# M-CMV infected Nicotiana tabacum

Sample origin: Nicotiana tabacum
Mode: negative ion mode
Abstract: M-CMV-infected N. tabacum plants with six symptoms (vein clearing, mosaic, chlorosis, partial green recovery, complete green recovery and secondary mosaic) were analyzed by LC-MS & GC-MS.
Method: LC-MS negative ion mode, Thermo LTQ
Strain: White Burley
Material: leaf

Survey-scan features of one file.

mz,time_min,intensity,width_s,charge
309.1,1.38,2.2e3,2,-
251.0,1.38,1.8e3,4,-
366.4,1.38,1.4e3,1,-
439.4,1.38,1.0e3,2,-
265.1,1.38,1.0e3,3,-
321.2,1.38,7.4e2,2,-
522.2,1.38,7.0e2,3,-
250.3,1.39,2.0e3,4,-
236.1,1.39,1.9e3,2,-
419.1,1.39,1.3e3,3,1
423.3,1.39,1.1e3,2,-
613.5,1.39,7.7e2,4,-
370.2,1.39,6.9e2,2,-
344.0,1.40,4.1e3,3,1
220.1,1.40,1.6e3,4,-
217.1,1.41,1.3e3,6,-
341.1,1.42,5.6e3,2,1
323.1,1.42,1.6e3,2,-
359.1,1.42,1.3e3,1,-
355.1,1.42,3.9e3,2,1
192.9,1.42,3.7e3,53,-
317.4,1.42,1.2e3,3,-
437.1,1.43,1.7e3,2,1
315.0,1.43,1.6e3,3,-
317.8,1.43,1.2e3,6,-
258.1,1.43,7.2e2,4,-
302.1,1.43,7.1e2,2,-
280.0,1.44,1.1e3,4,-
421.2,1.45,3.3e3,2,1
293.0,1.45,3.2e3,3,-
382.2,1.45,2.2e3,2,-
210.0,1.45,1.6e3,2,-
140.0,1.45,1.4e3,2,-
353.1,1.45,1.2e3,2,-
460.0,1.46,2.9e3,2,1
326.4,1.46,1.3e3,2,-
665.2,1.46,1.1e3,3,1
271.1,1.46,1.0e3,3,-
207.0,1.46,2.6e3,4,-
386.3,1.46,9.6e2,4,-
387.1,1.46,9.4e2,4,-
445.2,1.46,8.6e2,3,-
235.1,1.47,9.7e2,3,-
277.1,1.47,8.1e2,5,-
250.0,1.48,1.9e3,2,-
301.1,1.48,1.6e3,3,-
250.8,1.48,1.3e3,2,-
325.3,1.48,6.6e2,3,-
176.1,1.49,1.5e3,3,-
353.0,1.50,2.2e3,3,1
254.3,1.50,1.9e3,6,-
500.3,1.50,1.6e3,2,-
222.1,1.50,1.6e3,3,-
226.2,1.50,7.9e2,8,-
293.2,1.51,3.6e3,2,-
335.1,1.51,1.6e3,1,1
242.1,1.51,1.4e3,2,-
278.5,1.51,1.2e3,5,-
280.1,1.51,9.6e2,2,-
373.2,1.51,8.3e2,4,-
245.0,1.51,3.4e3,2,-
279.1,1.51,2.2e3,2,-
86.2,1.52,1.5e3,27,-
296.1,1.52,8.7e2,5,-
515.2,1.53,1.8e3,1,1
244.1,1.53,1.4e3,3,-
267.0,1.54,1.9e3,2,1
367.2,1.54,1.6e3,2,-
257.2,1.54,1.2e3,5,-
282.3,1.54,8.1e2,3,-
501.2,1.55,5.7e3,2,1
343.1,1.55,1.8e3,3,-
351.1,1.55,1.1e3,4,-
250.3,1.55,2.1e3,3,-
345.2,1.55,9.4e2,3,-
285.1,1.56,3.1e3,2,1
251.1,1.56,2.4e3,2,-
382.2,1.56,1.1e3,2,-
215.1,1.56,1.0e3,19,-
359.2,1.56,7.7e2,3,-
419.2,1.57,4.8e3,1,1
727.3,1.57,2.0e3,2,-
406.4,1.57,8.6e2,2,-
430.9,1.58,1.6e3,4,-
827.0,1.58,1.4e3,3,-
469.0,1.58,9.2e2,2,-
295.2,1.59,1.3e3,4,-
971.5,1.59,1.1e3,1,-
454.1,1.59,7.8e2,3,-
299.1,1.60,2.2e3,2,-
305.0,1.60,1.2e3,3,-
417.0,1.60,1.0e3,2,-
350.1,1.60,8.6e2,3,-
453.4,1.60,7.7e2,4,-
180.0,1.60,4.1e3,2,-
207.0,1.60,2.9e3,5,-
170.0,1.60,2.9e3,2,-
355.1,1.60,1.5e3,2,1
196.0,1.60,1.4e3,3,-
206.1,1.61,1.9e3,3,-
